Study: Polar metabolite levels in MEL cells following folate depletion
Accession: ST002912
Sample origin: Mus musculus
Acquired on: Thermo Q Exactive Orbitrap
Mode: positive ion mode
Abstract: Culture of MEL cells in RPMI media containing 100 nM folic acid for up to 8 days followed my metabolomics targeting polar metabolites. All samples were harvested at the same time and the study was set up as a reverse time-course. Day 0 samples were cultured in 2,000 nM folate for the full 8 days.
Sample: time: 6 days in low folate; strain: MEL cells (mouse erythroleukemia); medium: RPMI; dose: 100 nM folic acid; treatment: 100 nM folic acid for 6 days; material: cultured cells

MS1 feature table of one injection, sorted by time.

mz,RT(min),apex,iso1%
275.233,2.91,6.1e4,-
308.185,2.91,5.7e4,-
360.180,2.91,5.0e4,-
252.144,2.93,1.8e5,-
348.326,2.93,1.4e5,27
154.097,2.93,1.1e5,-
208.154,2.93,8.9e4,-
793.593,2.93,5.3e4,-
203.183,2.96,2.8e5,-
286.117,2.96,2.1e5,-
244.263,2.96,1.7e5,-
272.294,2.96,8.3e4,-
155.081,2.96,7.5e4,-
305.243,2.98,8.4e4,-
306.242,2.98,5.8e4,-
314.180,3.00,1.4e5,-
275.106,3.00,1.2e5,-
180.102,3.00,8.2e4,-
191.061,3.03,2.5e5,-
227.175,3.03,1.2e5,-
342.300,3.03,5.0e4,-
124.052,3.05,1.9e5,-
125.082,3.05,8.0e4,-
462.190,3.05,6.3e4,-
208.170,3.05,4.9e4,-
129.075,3.08,3.1e5,-
174.055,3.08,1.5e5,-
232.118,3.08,1.2e5,-
294.191,3.08,9.1e4,-
200.128,3.08,6.5e4,-
176.038,3.08,6.3e4,-
378.357,3.08,6.2e4,-
82.014,3.08,6.1e4,-
288.180,3.08,4.9e4,-
167.093,3.10,4.5e5,-
178.123,3.10,3.8e5,-
286.310,3.10,1.8e5,-
83.060,3.10,1.7e5,-
246.170,3.10,1.0e5,-
166.086,3.10,8.0e4,-
450.226,3.10,7.2e4,-
725.529,3.10,6.3e4,-
123.092,3.10,5.9e4,-
787.665,3.10,5.9e4,-
716.557,3.10,5.2e4,-
248.149,3.10,5.1e4,-
223.117,3.13,3.2e5,-
245.099,3.13,1.9e5,-
228.123,3.13,6.9e4,-
220.108,3.13,6.3e4,-
550.629,3.13,5.9e4,-
110.071,3.13,5.4e4,-
274.201,3.13,5.3e4,-
431.384,3.15,4.8e5,-
252.109,3.15,1.1e5,-
171.185,3.15,1.0e5,-
90.055,3.15,7.5e4,-
129.102,3.15,7.1e4,-
648.462,3.15,5.8e4,-
614.483,3.15,5.1e4,-
372.149,3.15,5.0e4,-
194.118,3.18,4.3e5,-
233.186,3.18,3.3e5,-
319.128,3.18,2.0e5,18
173.128,3.18,8.9e4,-
143.040,3.18,8.7e4,-
127.087,3.18,7.9e4,-
100.112,3.18,6.1e4,-
184.133,3.18,5.9e4,-
357.059,3.20,9.5e4,-
261.217,3.20,6.0e4,-
148.097,3.22,4.8e5,-
170.117,3.22,2.6e5,-
163.133,3.22,5.6e4,-
161.092,3.25,3.2e5,-
188.128,3.25,1.8e5,-
144.065,3.25,1.6e5,-
270.154,3.25,1.5e5,-
253.128,3.25,1.1e5,-
298.186,3.25,9.9e4,-
292.227,3.25,7.0e4,-
156.138,3.25,6.7e4,-
162.076,3.25,5.5e4,-
399.027,3.25,5.0e4,-
239.175,3.27,2.7e5,24
148.043,3.27,1.9e5,-
163.098,3.27,5.9e4,-
322.185,3.27,5.8e4,-
141.051,3.30,2.3e5,-
142.086,3.30,5.0e4,-
119.081,3.32,1.0e5,-
203.139,3.32,8.5e4,-
159.061,3.32,7.5e4,-
284.170,3.32,5.3e4,-
182.077,3.35,3.1e5,-
179.061,3.35,8.7e4,-
200.088,3.35,7.2e4,-
166.107,3.35,4.9e4,-
139.018,3.37,1.6e5,-
157.028,3.37,1.4e5,-
198.055,3.37,1.2e5,-
161.050,3.37,9.8e4,-
101.071,3.37,6.8e4,-
259.128,3.37,6.2e4,-
184.075,3.37,5.3e4,-
117.139,3.37,5.1e4,-
425.931,3.37,5.0e4,-
270.243,3.37,5.0e4,-
140.082,3.40,7.6e4,-
176.038,3.40,5.5e4,-
180.044,3.42,1.1e5,-
250.051,3.42,5.3e4,-
781.555,3.42,5.0e4,-
164.067,3.44,2.2e5,-
284.233,3.47,1.4e5,-
281.295,3.47,1.1e5,-
125.107,3.47,7.7e4,-
163.133,3.47,6.6e4,-
212.149,3.47,6.6e4,-
614.483,3.47,6.2e4,-
693.561,3.47,5.0e4,-
147.076,3.49,3.8e5,-
228.232,3.49,2.2e5,-
142.620,3.49,1.3e5,-
190.126,3.49,5.8e4,-
211.169,3.49,4.9e4,-
210.079,3.52,1.5e5,-
207.124,3.52,1.0e5,-
149.013,3.52,7.9e4,-
300.091,3.52,7.0e4,-
812.670,3.52,6.9e4,-
233.149,3.52,6.7e4,-
263.139,3.52,6.4e4,-
78.956,3.52,5.8e4,-
169.170,3.52,5.0e4,-
144.927,3.54,1.8e5,-
278.211,3.54,9.9e4,-
248.237,3.54,9.4e4,-
850.783,3.54,6.4e4,-
708.544,3.54,6.3e4,-
461.272,3.54,6.2e4,-
216.196,3.54,6.1e4,-
742.535,3.54,6.0e4,-
160.181,3.54,5.7e4,-
287.233,3.54,5.5e4,-
833.588,3.54,5.3e4,-
155.118,3.54,5.2e4,-
378.149,3.57,1.2e5,-
255.137,3.57,9.7e4,-
757.555,3.57,6.9e4,-
795.606,3.57,6.6e4,-
719.540,3.57,6.0e4,-
399.127,3.57,5.7e4,-
751.545,3.57,5.5e4,-
292.175,3.57,5.5e4,-
679.509,3.57,5.5e4,-
752.516,3.57,5.0e4,-
394.134,3.57,8.1e4,-
137.046,3.59,4.5e5,-
229.154,3.59,3.6e5,-
145.097,3.59,1.9e5,-
732.588,3.59,7.1e4,-
211.169,3.59,6.9e4,-
328.161,3.59,6.6e4,-
389.239,3.59,5.4e4,-
377.145,3.60,5.1e5,-
283.103,3.60,2.4e5,-
100.039,3.62,6.2e5,-
273.045,3.62,1.6e5,-
173.038,3.62,1.2e5,-
117.066,3.62,7.9e4,-
775.602,3.62,6.8e4,-
736.574,3.62,6.7e4,-
306.300,3.62,6.0e4,-
359.204,3.62,5.8e4,-
876.798,3.62,5.3e4,-
748.578,3.62,5.0e4,-
113.034,3.64,1.5e5,-
134.060,3.64,1.1e5,-
119.126,3.64,9.9e4,-
257.153,3.64,8.2e4,-
317.113,3.64,7.9e4,-
146.027,3.64,6.8e4,-
326.196,3.64,6.1e4,-
170.022,3.64,5.9e4,-
254.160,3.66,1.3e5,-
196.077,3.66,9.0e4,-
570.457,3.66,8.6e4,-
243.206,3.66,7.7e4,-
126.055,3.66,5.3e4,-
139.050,3.69,5.1e5,-
353.120,3.69,3.5e5,-
170.074,3.69,1.9e5,-
272.078,3.69,1.7e5,-
172.085,3.69,1.3e5,-
200.128,3.69,6.0e4,-
258.170,3.69,5.9e4,-
271.274,3.69,5.7e4,-
170.140,3.69,5.6e4,-
233.149,3.69,5.4e4,-
121.040,3.71,3.1e5,-
170.075,3.71,2.1e5,-
153.074,3.71,1.4e5,-
155.081,3.71,1.1e5,-
273.070,3.71,5.9e4,-
742.535,3.71,5.9e4,-
432.387,3.74,1.5e5,24
116.071,3.74,9.3e4,-
171.078,3.74,9.3e4,-
167.081,3.74,9.2e4,-
308.043,3.74,7.7e4,-
124.076,3.74,6.3e4,-
238.180,3.74,6.1e4,-
143.040,3.74,6.1e4,-
203.183,3.74,5.9e4,-
418.047,3.74,5.4e4,-
299.054,3.74,5.1e4,-
390.203,3.74,5.0e4,-
241.093,3.76,2.3e5,-
304.259,3.76,1.4e5,-
209.102,3.79,1.7e5,-
130.059,3.79,1.2e5,-
312.130,3.79,8.9e4,-
344.181,3.79,6.6e4,-
150.055,3.81,5.2e5,-
124.039,3.81,1.2e5,-
143.081,3.81,7.7e4,-
125.107,3.81,6.6e4,-
242.175,3.81,6.1e4,-
170.092,3.81,5.0e4,-
256.227,3.82,6.1e4,-
664.461,3.84,1.4e5,-
217.064,3.84,1.4e5,-
732.588,3.84,6.5e4,-
226.128,3.84,5.6e4,-
708.512,3.86,3.3e5,-
238.093,3.86,3.2e5,-
319.197,3.86,1.7e5,-
288.112,3.86,8.7e4,-
741.526,3.86,6.9e4,-
832.584,3.86,6.3e4,-
157.072,3.86,6.3e4,-
112.076,3.86,6.1e4,-
159.168,3.86,6.0e4,-
164.092,3.86,4.9e4,-
336.105,3.86,4.9e4,-
186.149,3.88,1.3e5,-
764.521,3.88,5.8e4,-
708.543,3.88,5.8e4,-
209.154,3.88,5.6e4,-
775.602,3.91,5.7e4,-
550.629,3.93,6.7e4,-
78.956,3.93,5.5e4,-
204.050,3.93,5.4e4,-
163.133,3.96,7.1e4,-
306.300,3.96,5.8e4,-
264.196,3.98,1.1e5,-
262.201,3.98,8.3e4,-
128.071,4.01,1.1e5,-
205.086,4.01,5.2e4,-
157.097,4.03,6.1e4,-
141.066,4.03,5.8e4,-
119.085,4.03,5.5e4,-
218.082,4.03,4.9e4,-
314.086,4.06,5.0e4,-
229.097,4.08,3.0e5,16
180.102,4.08,6.6e4,-
245.113,4.08,5.3e4,-
157.170,4.10,1.9e5,-
227.102,4.10,7.8e4,-
140.082,4.10,7.1e4,-
198.149,4.10,5.4e4,-
296.135,4.11,9.6e4,-
128.953,4.13,3.0e5,-
274.139,4.13,1.1e5,-
648.462,4.13,7.7e4,-
464.206,4.13,6.9e4,-
156.102,4.13,6.8e4,-
251.077,4.15,1.9e5,-
166.097,4.15,1.0e5,-
74.060,4.15,7.3e4,-
172.097,4.15,5.9e4,-
249.062,4.18,5.3e4,-
264.144,4.23,2.5e5,-
258.108,4.23,2.3e5,16
180.087,4.23,1.8e5,-
112.050,4.23,1.4e5,-
246.133,4.25,7.5e4,-
203.103,4.28,4.0e5,-
180.065,4.28,3.2e5,-
152.057,4.28,2.3e5,-
242.222,4.28,9.9e4,-
148.025,4.28,8.2e4,-
153.051,4.28,5.3e4,-
169.134,4.28,5.0e4,-
248.160,4.30,4.4e5,-
200.128,4.30,7.2e4,-
129.102,4.30,6.7e4,-
145.097,4.30,5.7e4,-
148.982,4.30,5.5e4,-
254.211,4.30,5.2e4,-
140.057,4.30,5.0e4,-
125.082,4.32,9.9e4,-
140.082,4.32,9.8e4,-
550.629,4.32,6.6e4,-
174.076,4.35,1.5e5,-
189.123,4.35,1.4e5,-
196.060,4.35,8.8e4,-
191.048,4.37,6.6e5,-
143.081,4.37,3.5e5,-
130.050,4.37,2.6e5,-
297.058,4.37,2.1e5,-
85.076,4.37,2.0e5,-
88.022,4.37,1.6e5,-
219.134,4.37,9.4e4,-
199.049,4.37,7.6e4,-
333.129,4.37,6.9e4,-
260.160,4.37,6.5e4,-
220.132,4.37,6.3e4,-
720.551,4.37,5.6e4,-
261.121,4.37,5.3e4,-
242.100,4.40,6.8e5,-
202.107,4.40,2.7e5,-
175.108,4.40,2.1e5,-
250.180,4.40,1.6e5,-
160.153,4.40,9.0e4,-
112.039,4.40,7.1e4,-
349.208,4.40,6.6e4,-
190.126,4.40,6.1e4,-
176.038,4.40,5.4e4,-
145.170,4.40,5.1e4,-
752.516,4.40,4.9e4,-
358.201,4.42,1.4e5,-
114.055,4.42,6.2e4,-
209.153,4.42,6.0e4,-
220.107,4.45,1.6e5,-
576.410,4.45,1.2e5,-
165.113,4.47,7.9e4,-
243.103,4.47,7.5e4,-
809.587,4.47,6.2e4,-
160.181,4.47,5.5e4,-
288.217,4.47,5.1e4,-
148.982,4.47,5.0e4,-
265.175,4.49,2.2e5,-
246.114,4.49,1.4e5,-
129.103,4.49,9.8e4,-
416.050,4.49,8.1e4,-
206.066,4.49,7.6e4,-
238.180,4.49,6.6e4,-
258.170,4.49,6.0e4,-
264.082,4.49,5.6e4,-
355.368,4.49,4.9e4,-
291.172,4.52,1.3e5,-
267.077,4.52,9.2e4,-
90.055,4.52,9.2e4,-
70.065,4.52,8.7e4,-
266.091,4.52,6.4e4,-
184.133,4.52,6.3e4,-
316.150,4.52,6.0e4,-
196.083,4.54,3.6e5,-
220.109,4.54,2.0e5,-
218.139,4.54,1.8e5,-
183.168,4.54,1.0e5,-
112.076,4.54,6.4e4,-
217.082,4.54,6.2e4,-
170.117,4.54,6.0e4,-
416.373,4.54,5.7e4,-
806.568,4.54,5.1e4,-
172.152,4.54,5.1e4,-
290.153,4.57,5.9e5,-
178.072,4.57,1.3e5,-
221.115,4.57,1.1e5,-
220.132,4.57,5.2e4,-
257.153,4.57,5.0e4,-
210.134,4.59,4.5e5,-
222.149,4.59,3.7e5,-
298.114,4.59,3.1e5,-
234.982,4.59,1.6e5,-
146.118,4.59,1.4e5,-
324.091,4.59,1.1e5,-
340.348,4.59,5.8e4,-
144.066,4.59,5.4e4,-
272.138,4.59,5.2e4,-
117.081,4.62,1.6e5,-
268.103,4.62,8.3e4,-
282.982,4.62,8.1e4,-
326.146,4.62,7.5e4,-
242.175,4.62,5.7e4,-
678.505,4.62,5.6e4,-
205.086,4.62,5.1e4,-
355.368,4.62,5.1e4,-
334.331,4.62,4.9e4,-
166.073,4.64,6.3e5,-
246.098,4.64,2.4e5,-
153.051,4.64,7.1e4,-
368.153,4.64,7.1e4,-
310.310,4.64,6.9e4,-
286.139,4.64,6.3e4,-
411.179,4.64,5.4e4,-
162.998,4.66,1.7e5,-
